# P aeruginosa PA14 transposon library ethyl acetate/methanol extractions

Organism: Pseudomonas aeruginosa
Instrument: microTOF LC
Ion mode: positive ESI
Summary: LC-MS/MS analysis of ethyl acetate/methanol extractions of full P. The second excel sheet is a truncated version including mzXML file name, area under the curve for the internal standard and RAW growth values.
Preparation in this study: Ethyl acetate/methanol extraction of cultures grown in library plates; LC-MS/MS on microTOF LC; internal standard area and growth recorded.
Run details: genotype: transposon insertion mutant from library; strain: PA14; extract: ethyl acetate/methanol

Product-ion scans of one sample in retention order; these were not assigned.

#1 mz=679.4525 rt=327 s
mz | int
----- | -----
69.0701 | 95
83.0492 | 49
83.0875 | 84
97.1026 | 78
101.0652 | 48
107.0865 | 91
111.0495 | 79
115.0783 | 107
125.1000 | 102
129.0606 | 139
135.1190 | 238
139.1493 | 51
153.0555 | 214
153.1289 | 973
154.1336 | 92
157.0500 | 63
163.1514 | 661
164.1538 | 103
171.0674 | 54
171.1405 | 879
181.1612 | 973
182.1677 | 115
189.1494 | 196
199.1712 | 1000
200.1753 | 164
201.0788 | 95
201.1698 | 54
213.0777 | 91
217.1816 | 89
239.0899 | 299
257.1014 | 96
275.1166 | 135
293.1264 | 230
294.1318 | 49
379.2353 | 48
381.2737 | 76

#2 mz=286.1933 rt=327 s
mz | int
----- | -----
104.0536 | 44
111.0863 | 31
115.0510 | 47
133.0565 | 40
146.0622 | 120
147.0655 | 121
174.0540 | 68
175.0653 | 529
176.0664 | 48
186.0593 | 1000
187.0600 | 184
188.0730 | 327
189.0758 | 54
198.1009 | 42
200.0796 | 36
201.0819 | 78
202.0876 | 70
228.2281 | 47
230.1870 | 51
233.1070 | 44
284.1963 | 36
284.3361 | 499

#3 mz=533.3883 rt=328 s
mz | int
----- | -----
68.0629 | 104
69.0709 | 112
81.0723 | 117
83.0875 | 117
93.0730 | 142
95.0883 | 108
105.0704 | 125
107.0897 | 221
110.1077 | 112
111.1199 | 125
119.0887 | 125
127.0816 | 104
135.1125 | 308
136.1207 | 129
137.1309 | 617
151.1456 | 88
153.1303 | 1000
154.1379 | 88
155.1446 | 142
161.1369 | 200
162.1446 | 213
163.1513 | 242
164.1504 | 96
171.1416 | 450
172.1473 | 83
179.1479 | 154
180.1494 | 121
181.1586 | 342
182.1654 | 100
189.1652 | 104
200.1827 | 88
201.1397 | 92
234.1006 | 112
372.3531 | 137
427.3159 | 133
531.3940 | 121

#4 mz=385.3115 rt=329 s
mz | int
----- | -----
81.0721 | 111
85.0626 | 40
85.1038 | 61
95.0881 | 71
135.1154 | 79
161.1271 | 40
171.1366 | 44
179.1410 | 50
181.1600 | 38
182.1651 | 63
200.1462 | 40
202.1077 | 63
248.0929 | 71
262.1924 | 36
264.1881 | 46
267.2740 | 44
324.3273 | 1000
325.3261 | 257
326.3288 | 40
382.1821 | 50
383.3418 | 40

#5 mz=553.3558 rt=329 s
mz | int
----- | -----
172.0717 | 78
187.0546 | 107
202.0896 | 68
211.1362 | 760
212.1331 | 61
213.1276 | 61
219.1245 | 61
229.1530 | 81
237.1482 | 84
240.1066 | 81
251.0836 | 84
255.1296 | 71
264.1363 | 116
283.1544 | 104
287.1800 | 104
313.0904 | 81
316.1995 | 65
319.2330 | 97
321.1719 | 78
337.1405 | 81
341.3315 | 110
357.1924 | 867
359.1844 | 81
365.1920 | 116
383.1920 | 78
384.2159 | 74
385.2160 | 97
386.0296 | 71
392.1777 | 81
393.3019 | 71
407.2697 | 1000
408.2693 | 236
409.2961 | 136
410.2965 | 84
513.3715 | 78
551.3558 | 94

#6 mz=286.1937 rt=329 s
mz | int
----- | -----
134.0632 | 79
143.0752 | 51
146.0628 | 80
147.0671 | 36
158.0796 | 48
159.0712 | 69
171.0532 | 60
172.9675 | 45
174.0551 | 103
175.0645 | 555
176.0700 | 175
186.0598 | 1000
187.0589 | 259
188.0710 | 264
189.0824 | 65
198.0911 | 43
199.1041 | 55
200.0777 | 111
202.0898 | 158
203.0966 | 45
205.0725 | 46
214.0871 | 58
243.1284 | 43
245.2799 | 46
258.1418 | 46
268.3066 | 38
271.1854 | 45
284.1958 | 67
284.3302 | 260

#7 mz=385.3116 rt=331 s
mz | int
----- | -----
93.0730 | 36
95.0883 | 102
133.1153 | 41
137.1336 | 43
153.1268 | 34
161.1398 | 37
163.1488 | 31
177.0829 | 32
228.1608 | 40
324.3291 | 1000
325.3309 | 137
326.3333 | 39
327.2207 | 65
382.3456 | 46

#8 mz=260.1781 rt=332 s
mz | int
----- | -----
105.0639 | 208
106.0658 | 279
129.0580 | 169
146.0643 | 221
147.0691 | 688
175.0644 | 1000
176.0655 | 539
186.0486 | 227
187.0584 | 175
188.0798 | 390
189.0776 | 143
199.0930 | 182
200.0836 | 195
202.0901 | 175
258.1501 | 286

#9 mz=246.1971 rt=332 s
mz | int
----- | -----
133.0786 | 120
136.0731 | 173
214.1156 | 129
216.1368 | 253
230.1568 | 1000
231.1650 | 222
232.1641 | 267
244.1824 | 347

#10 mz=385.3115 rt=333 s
mz | int
----- | -----
82.0680 | 62
91.0487 | 34
107.0855 | 73
109.0795 | 43
111.0893 | 56
113.1377 | 39
151.1140 | 40
153.1265 | 42
178.1358 | 42
179.1496 | 89
187.0320 | 45
202.0988 | 39
294.2877 | 49
324.3271 | 1000
325.3322 | 191
326.3444 | 45
363.2216 | 39
382.3481 | 72

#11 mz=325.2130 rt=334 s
mz | int
----- | -----
100.0233 | 231
109.0334 | 204
146.0332 | 259
151.0122 | 241
158.0797 | 333
158.9945 | 259
159.0669 | 231
160.1217 | 315
172.0782 | 1000
177.0826 | 231
184.0857 | 750
185.0891 | 269
186.0894 | 231
190.0426 | 176
191.0279 | 185
198.0975 | 287
207.1498 | 213
223.0829 | 213
271.1120 | 213
310.2549 | 269

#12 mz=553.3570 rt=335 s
mz | int
----- | -----
85.0332 | 66
124.0531 | 63
154.1376 | 61
159.0668 | 63
183.1470 | 170
185.0150 | 94
187.0603 | 135
188.0531 | 61
189.0508 | 84
199.1735 | 63
211.1323 | 566
212.1423 | 114
237.1942 | 66
271.1223 | 69
314.0948 | 69
321.2175 | 63
325.0903 | 81
329.1250 | 63
329.2754 | 79
332.1500 | 89
333.1497 | 63
338.3117 | 63
342.2388 | 69
357.1894 | 1000
358.1852 | 102
365.1310 | 74
383.1919 | 91
385.2159 | 122
407.2787 | 932
408.2898 | 140
409.2969 | 127
410.2805 | 71
412.2065 | 79
449.2967 | 63
508.3866 | 86
551.6287 | 63

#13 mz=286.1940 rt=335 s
mz | int
----- | -----
132.0435 | 70
146.0641 | 119
147.0717 | 112
159.0668 | 67
168.0818 | 49
172.0801 | 70
174.0671 | 76
175.0661 | 926
175.8177 | 47
176.0683 | 144
184.0764 | 70
185.0843 | 49
186.0574 | 1000
187.0609 | 184
188.0741 | 390
189.0771 | 119
198.1053 | 72
200.0697 | 31
201.0812 | 126
202.0844 | 85
203.0330 | 74
258.1826 | 56
268.1812 | 54
284.3288 | 325

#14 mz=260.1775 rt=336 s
mz | int
----- | -----
104.0534 | 84
122.0592 | 176
131.0712 | 154
146.0562 | 93
147.0671 | 123
161.1152 | 115
175.0654 | 1000
176.0745 | 264
183.1298 | 150
187.0580 | 110
258.1403 | 97

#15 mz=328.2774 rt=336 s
mz | int
----- | -----
79.0590 | 31
111.0794 | 38
128.0532 | 48
147.9883 | 41
154.0585 | 49
158.0635 | 42
158.9944 | 38
159.0708 | 160
161.0909 | 34
168.0804 | 43
172.0781 | 144
183.0674 | 49
184.0763 | 164
185.0841 | 144
185.2182 | 55
186.0874 | 46
187.0754 | 50
198.0982 | 52
199.1015 | 43
203.1002 | 46
211.0576 | 34
213.0438 | 35
228.1409 | 41
231.0964 | 32
237.2116 | 35
246.0690 | 36
263.1165 | 36
270.1891 | 35
271.1195 | 77
326.2503 | 1000
326.3755 | 76

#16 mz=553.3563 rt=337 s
mz | int
----- | -----
153.1266 | 62
167.0013 | 38
169.0500 | 153
179.0218 | 30
187.0602 | 63
211.1307 | 594
212.1374 | 39
229.1414 | 44
239.1695 | 82
247.0301 | 46
250.2261 | 48
268.1607 | 33
277.1697 | 44
281.0565 | 38
286.1874 | 30
290.1475 | 35
296.2044 | 33
312.1666 | 30
313.0881 | 32
338.3122 | 34
357.1881 | 1000
358.1941 | 121
383.2050 | 71
385.2152 | 72
407.2772 | 577
408.2739 | 239
409.2845 | 214
410.2911 | 61
427.2365 | 42
438.2147 | 34
457.2028 | 34
487.9312 | 30
495.5211 | 37
551.6222 | 30

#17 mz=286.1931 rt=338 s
mz | int
----- | -----
100.9946 | 80
103.0612 | 99
111.1064 | 74
130.0663 | 71
143.0754 | 54
146.0666 | 241
147.0673 | 190
149.1227 | 116
158.0557 | 68
162.0672 | 77
172.0856 | 54
174.0531 | 128
175.0663 | 571
176.0725 | 136
185.0933 | 77
186.0578 | 1000
187.0608 | 142
188.0736 | 571
189.0686 | 71
190.0866 | 74
202.0918 | 153
214.0850 | 145
219.0587 | 57
219.1247 | 80
224.1157 | 60
226.1240 | 82
258.1523 | 60
284.3315 | 335

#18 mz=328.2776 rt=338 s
mz | int
----- | -----
83.0526 | 78
84.0838 | 75
159.0695 | 346
167.0788 | 64
168.0821 | 71
172.0775 | 390
173.0861 | 237
184.0798 | 512
185.0850 | 136
189.0511 | 81
190.0339 | 68
199.0748 | 92
200.1194 | 78
203.1877 | 152
217.0445 | 112
218.1069 | 88
235.1060 | 68
241.1153 | 102
267.7017 | 68
271.1227 | 200
273.1310 | 68
306.2042 | 88
326.2475 | 1000

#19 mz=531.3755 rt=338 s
mz | int
----- | -----
81.0680 | 83
83.0874 | 63
94.0717 | 65
95.0833 | 115
97.0647 | 142
107.0856 | 174
111.1198 | 61
119.0850 | 139
133.1078 | 72
135.1166 | 362
136.1256 | 76
137.1350 | 388
138.1327 | 91
153.1289 | 1000
154.1317 | 126
161.1340 | 649
163.1443 | 211
164.1554 | 52
171.1420 | 638
172.1472 | 98
179.1421 | 730
181.1586 | 144
182.1703 | 50
186.0918 | 59
189.1562 | 54
197.1497 | 54
199.1737 | 259
205.0363 | 57
223.1911 | 81
243.1883 | 76
245.1703 | 52
261.1513 | 65
323.1514 | 78
341.1521 | 72
358.1740 | 50
512.3472 | 59

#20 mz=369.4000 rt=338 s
mz | int
----- | -----
100.1126 | 96
106.0525 | 60
119.0920 | 80
198.0868 | 58
227.1219 | 69
229.1436 | 82
246.2194 | 60
254.2449 | 77
256.1388 | 52
279.1363 | 74
283.2727 | 60
324.3279 | 1000
325.2127 | 49
325.3343 | 234
326.3331 | 80
327.3471 | 69
350.2925 | 85

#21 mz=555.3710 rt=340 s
mz | int
----- | -----
169.0504 | 267
170.0545 | 104
187.0582 | 89
193.1481 | 67
197.1370 | 80
211.1342 | 963
212.1270 | 67
237.1490 | 138
239.1647 | 230
270.1894 | 77
274.1536 | 95
284.1708 | 71
313.0978 | 153
324.1719 | 77
328.2703 | 92
339.3211 | 71
342.1566 | 89
352.1320 | 77
357.1892 | 442
358.1859 | 80
364.2915 | 67
365.1314 | 77
381.1489 | 104
383.2002 | 242
385.2208 | 190
389.2676 | 92
407.2713 | 555
408.2872 | 138
409.2953 | 1000
410.2934 | 132
423.2097 | 77
437.2197 | 71
481.2802 | 71
509.3218 | 77
519.3246 | 67
553.3345 | 564

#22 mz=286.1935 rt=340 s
mz | int
----- | -----
129.0646 | 54
146.0636 | 124
147.0672 | 145
151.0592 | 56
159.0800 | 54
169.0420 | 38
172.0719 | 45
175.0643 | 269
176.0713 | 74
177.0826 | 72
183.0696 | 36
184.0820 | 88
186.0567 | 1000
187.0586 | 79
188.0725 | 325
189.0740 | 127
191.1425 | 52
195.1375 | 39
198.0868 | 48
200.0761 | 97
201.0747 | 61
202.0875 | 165
202.8335 | 50
203.0971 | 61
214.0873 | 102
216.1252 | 36
231.7851 | 47
237.1334 | 48
240.1759 | 38
242.1259 | 54
284.3334 | 264

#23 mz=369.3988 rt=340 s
mz | int
----- | -----
83.0467 | 79
169.0202 | 61
215.1705 | 79
237.0352 | 54
267.2742 | 84
271.1541 | 48
322.7161 | 48
324.1980 | 59
324.3284 | 1000
325.3311 | 188
326.3387 | 59
353.2452 | 43

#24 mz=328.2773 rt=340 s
mz | int
----- | -----
159.0708 | 97
162.0552 | 37
167.0919 | 30
172.0806 | 218
184.0779 | 331
185.0862 | 209
186.0960 | 89
198.0920 | 77
212.1055 | 30
217.0820 | 36
229.1435 | 44
289.1386 | 35
296.2044 | 31
326.2509 | 1000
326.3817 | 115

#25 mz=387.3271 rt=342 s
mz | int
----- | -----
71.0875 | 35
83.0873 | 53
85.0861 | 47
91.0547 | 35
95.0872 | 121
97.0678 | 93
121.1035 | 32
135.1228 | 59
153.1315 | 42
163.1476 | 32
181.1654 | 31
188.0531 | 31
248.1230 | 31
286.2086 | 38
324.3284 | 1000
325.3279 | 299
326.3304 | 90
385.2887 | 32

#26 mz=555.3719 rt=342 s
mz | int
----- | -----
169.0501 | 93
182.9660 | 51
185.0844 | 72
187.0580 | 101
200.1643 | 65
203.0208 | 65
210.2158 | 91
211.1324 | 720
235.2035 | 65
237.1578 | 97
239.1598 | 336
240.1725 | 78
259.0540 | 70
267.2323 | 57
270.1990 | 55
283.1544 | 49
296.1822 | 51
313.1034 | 150
314.1401 | 70
317.1977 | 59
337.0820 | 57
341.1196 | 63
357.1887 | 766
358.2037 | 63
360.2151 | 51
385.2215 | 264
386.2425 | 55
407.2747 | 135
409.2951 | 1000
410.2806 | 61
411.0815 | 84
411.2049 | 93
437.2758 | 57
463.2460 | 68
552.2505 | 53
553.3500 | 89

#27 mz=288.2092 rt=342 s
mz | int
----- | -----
104.0534 | 42
133.0617 | 61
134.0580 | 57
146.0577 | 260
147.0676 | 128
148.0737 | 47
159.0651 | 66
161.0586 | 42
162.0602 | 43
172.0894 | 49
174.0579 | 76
175.0646 | 459
176.0653 | 288
179.1069 | 45
186.0571 | 1000
187.0580 | 137
188.0740 | 147
189.0746 | 83
192.0688 | 42
201.0782 | 80
202.0907 | 121
207.0580 | 36
215.1236 | 54
216.0969 | 40
217.1006 | 42
230.1285 | 47
255.1601 | 40
256.1283 | 55
258.1520 | 43
286.1812 | 848

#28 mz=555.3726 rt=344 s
mz | int
----- | -----
146.0638 | 64
169.0574 | 58
189.0593 | 47
203.0963 | 62
211.1312 | 753
212.1313 | 107
239.1641 | 185
271.1954 | 58
293.1619 | 49
299.1288 | 47
313.0998 | 47
314.0997 | 49
317.1190 | 50
321.1028 | 45
328.1309 | 50
341.2603 | 56
343.2531 | 62
351.1100 | 52
355.1516 | 60
357.1911 | 475
359.1991 | 45
385.2188 | 243
386.2237 | 144
386.7932 | 62
387.1945 | 67
409.1795 | 50
409.2946 | 1000
410.3002 | 209
411.2946 | 73
413.2159 | 159
418.9756 | 54
443.2850 | 47
451.3058 | 50
536.3240 | 49
537.3430 | 80
553.3398 | 118

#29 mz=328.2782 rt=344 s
mz | int
----- | -----
98.9775 | 189
146.0560 | 139
149.0290 | 167
159.0694 | 794
160.0810 | 117
165.0135 | 144
167.0009 | 117
168.0867 | 133
171.0363 | 150
172.0820 | 1000
175.0608 | 128
184.0746 | 144
185.0841 | 378
186.0913 | 183
186.2218 | 133
189.1733 | 167
201.1029 | 144
205.1544 | 222
211.1221 | 117
221.0342 | 189
231.0961 | 139
238.1546 | 117
242.1550 | 206
245.1098 | 111
263.1216 | 133
273.1431 | 328
287.1795 | 167
326.2454 | 650
326.3813 | 139

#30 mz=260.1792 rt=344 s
mz | int
----- | -----
104.0533 | 111
147.0758 | 212
157.9832 | 111
171.1196 | 120
175.0628 | 1000
176.0574 | 300
186.0540 | 240
188.0738 | 378
190.0773 | 111
228.1503 | 101
244.1711 | 198
258.1516 | 143
